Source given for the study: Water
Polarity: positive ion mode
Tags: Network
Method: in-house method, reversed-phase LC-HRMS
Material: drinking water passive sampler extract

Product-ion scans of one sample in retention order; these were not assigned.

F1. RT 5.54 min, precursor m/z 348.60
112.0976 8
113.1076 11
171.0559 10
171.0614 9
182.0398 7
182.0436 6
196.0531 6
196.0571 7
199.0108 5
199.0148 5
213.0256 5
213.0297 5
229.0614 5
258.0255 5
271.0813 8
271.0859 10
271.0929 7
271.0998 5
272.0461 6
316.0311 5
317.0352 5
317.0427 5
327.0773 5
329.0938 100
330.0929 11
330.0980 13
330.1057 9
331.0935 5

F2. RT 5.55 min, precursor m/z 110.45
51.0216 4
53.0377 5
53.9371 3
54.9450 6
54.9470 5
55.9338 85
56.0483 5
56.9410 100
57.9337 15
57.9369 7
58.0641 84
58.9414 3
59.0719 27
59.9285 6
60.9840 4
67.9337 4
70.0630 3
70.9412 5
71.9273 8
72.9357 85
77.0371 4
80.0491 9
81.9354 14
93.0443 4
97.9666 9
98.9585 3
100.9304 4

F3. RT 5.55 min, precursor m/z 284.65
60.0416 3
74.0598 7
86.0589 11
88.0367 6
88.0393 5
102.0519 4
114.0532 13
132.0646 100
133.0651 5
133.0684 4
160.0583 66
161.0616 4

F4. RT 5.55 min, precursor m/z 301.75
56.0494 5
59.0482 6
74.0586 8
86.0589 23
88.0380 10
100.0747 3
102.0534 11
114.0532 28
128.0684 11
132.0646 100
133.0668 4
146.0798 39
160.0601 78
161.0616 4
161.0652 4
174.0748 72
175.0765 4

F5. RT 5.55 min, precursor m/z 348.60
112.0976 9
113.1046 9
113.1091 5
141.0954 5
141.0987 5
156.0081 4
170.0511 4
171.0522 9
171.0559 11
182.0379 7
185.0334 5
196.0531 5
196.0570 9
199.0108 5
201.0719 5
213.0276 6
213.0337 6
229.0635 5
271.0882 12
271.0951 6
272.0414 6
272.0460 5
317.0351 5
317.0426 4
329.0938 100
330.0852 5
330.0929 12
330.0980 14

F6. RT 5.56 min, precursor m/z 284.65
56.0483 4
60.0427 5
60.0448 4
74.0586 8
74.0610 5
86.0589 11
88.0380 6
102.0505 3
102.0548 5
114.0532 15
132.0646 100
133.0668 5
160.0601 76
161.0598 4

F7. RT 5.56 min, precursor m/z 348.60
112.0976 14
113.1046 11
113.1061 11
141.0971 5
171.0540 16
171.0577 16
182.0397 9
186.0201 6
196.0531 7
196.0590 8
199.0128 6
201.0679 8
213.0296 9
213.0337 7
229.0528 5
229.0635 6
271.0836 9
271.0905 10
271.0951 6
271.1021 6
272.0437 6
272.0506 6
273.0472 8
317.0351 6
329.0963 100
330.0903 11
330.0954 13
330.1005 13

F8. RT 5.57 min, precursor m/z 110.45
53.0377 4
53.9381 5
54.9460 5
55.9338 80
56.0483 4
56.9410 100
57.9337 15
57.9369 7
58.0652 78
58.9403 4
59.0719 34
59.9285 7
60.9862 7
65.0377 4
70.0654 5
70.9400 6
71.9272 7
72.9357 96
77.0370 5
80.0453 6
80.0479 9
80.0504 9
81.9354 18
86.0589 6
93.0443 5
97.9666 10
97.9694 9
100.9318 5

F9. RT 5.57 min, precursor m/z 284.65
56.0494 3
60.0427 5
74.0586 7
86.0589 11
88.0367 6
102.0533 4
114.0532 15
114.0577 7
132.0646 100
133.0667 4
160.0601 73
161.0598 4
161.0634 4

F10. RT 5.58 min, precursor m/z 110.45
53.0377 5
53.9381 4
54.9449 6
54.9470 4
55.9338 78
56.0472 6
56.0494 4
56.9410 100
57.9348 16
58.0641 95
59.0719 23
59.9296 5
60.9840 5
65.0377 4
70.0642 4
70.9412 4
71.9272 8
71.9308 5
72.9357 92
77.0358 5
77.0383 4
80.0479 10
81.9354 15
86.0576 6
86.0602 8
93.0430 4
97.9680 14
100.9290 6

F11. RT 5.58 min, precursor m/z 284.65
56.0472 4
74.0586 7
86.0589 11
88.0367 5
88.0406 5
102.0562 3
114.0532 15
132.0646 100
133.0667 4
160.0583 73
161.0598 3

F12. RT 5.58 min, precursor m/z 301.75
56.0483 7
59.0482 6
60.0437 4
74.0586 9
86.0589 26
88.0380 12
100.0732 4
102.0533 15
114.0532 33
128.0699 12
132.0646 100
133.0651 5
146.0798 40
160.0601 76
161.0616 4
174.0748 81
175.0765 3
175.0802 3
